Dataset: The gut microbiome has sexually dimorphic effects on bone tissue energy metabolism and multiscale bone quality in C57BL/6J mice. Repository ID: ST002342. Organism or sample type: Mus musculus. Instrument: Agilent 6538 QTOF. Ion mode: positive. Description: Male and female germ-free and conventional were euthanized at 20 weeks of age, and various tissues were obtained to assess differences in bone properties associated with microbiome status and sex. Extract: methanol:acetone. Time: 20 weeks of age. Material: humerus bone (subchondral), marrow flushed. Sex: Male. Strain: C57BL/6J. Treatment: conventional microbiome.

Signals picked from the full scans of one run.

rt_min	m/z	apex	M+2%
0.18	158.959	1.9e4	-
0.18	102.169	1.0e4	-
0.18	135.001	8.7e3	-
0.18	261.122	8.6e3	-
0.18	148.110	8.6e3	-
0.21	124.082	5.6e4	-
0.21	294.932	1.3e4	-
0.23	102.123	2.9e5	-
0.23	103.952	8.5e4	-
0.23	162.123	9.3e3	-
0.25	105.951	3.8e4	-
0.27	150.123	1.8e4	-
0.30	136.110	3.7e4	-
0.30	100.109	3.4e4	-
0.30	108.077	8.7e3	-
0.32	138.097	9.3e3	-
0.34	102.127	2.6e5	-
0.39	162.992	9.4e3	-
0.43	123.088	8.9e4	-
0.82	708.504	8.8e3	-
0.84	659.281	2.4e4	-
0.84	553.251	1.3e4	-
0.86	693.449	1.7e4	-
0.86	682.358	1.4e4	-
0.86	419.179	1.1e4	-
0.86	710.384	9.3e3	-
0.89	343.216	1.5e4	-
0.89	433.251	1.5e4	-
0.89	478.275	1.4e4	-
0.98	460.262	7.0e5	-
1.00	625.385	5.0e6	7
1.00	581.354	4.0e6	6
1.00	648.459	2.7e6	8
1.00	537.333	2.6e6	5
1.00	560.407	2.2e6	6
1.00	493.306	1.4e6	-
1.00	576.401	1.3e6	7
1.00	605.438	1.0e6	-
1.00	516.380	9.9e5	-
1.00	415.208	6.7e5	-
1.00	532.379	6.3e5	-
1.00	449.279	4.5e5	-
1.00	851.390	4.4e5	15
1.00	472.353	4.1e5	-
1.00	119.082	1.9e5	-
1.00	488.352	1.8e5	-
1.00	405.255	1.3e5	-
1.00	597.328	9.5e4	-
1.00	103.952	8.0e4	-
1.02	620.428	2.0e6	7
1.02	437.183	1.0e6	5
1.02	245.133	8.3e5	-
1.02	124.082	4.7e5	-
1.02	676.493	2.0e5	-
1.02	641.358	1.3e5	-
1.02	632.467	1.2e5	-
1.02	683.421	1.1e5	-
1.02	588.436	7.8e4	-
1.02	727.449	6.5e4	-
1.02	544.411	5.7e4	-
1.05	669.410	3.5e6	8
1.05	664.453	2.2e6	8
1.05	289.155	4.7e5	-
1.05	720.515	2.0e5	-
1.05	685.386	1.6e5	-
1.05	488.290	1.2e5	-
1.07	122.095	3.2e5	-
1.09	102.127	3.3e5	-
1.09	312.230	1.3e5	-
1.09	722.495	4.8e4	-
1.11	713.437	1.5e6	9
1.11	708.476	1.2e6	9
1.11	729.410	1.6e5	-
1.11	764.539	7.9e4	-
1.14	736.510	1.6e6	10
1.16	628.336	9.5e4	-
1.21	771.478	2.9e4	-
1.21	766.521	2.4e4	-
1.23	794.551	4.7e4	-
1.23	774.437	2.8e4	-
1.25	604.429	2.2e6	9
1.25	780.536	1.1e6	11
1.27	174.143	4.5e5	-
1.27	618.446	4.8e4	-
1.30	192.155	9.4e5	-
1.30	156.135	6.7e4	-
1.32	648.459	3.8e6	8
1.32	662.473	8.6e4	-
1.32	356.256	7.1e4	-
1.32	175.150	4.8e4	-
1.32	116.102	4.5e4	-
1.32	444.272	3.8e4	-
1.34	838.573	3.7e4	-
1.34	642.362	3.5e4	-
1.34	337.123	3.2e4	-
1.34	400.250	2.8e4	-
1.36	824.562	5.6e5	13
1.36	134.113	2.7e4	-
1.39	706.497	8.0e4	-
1.39	321.123	5.5e4	-
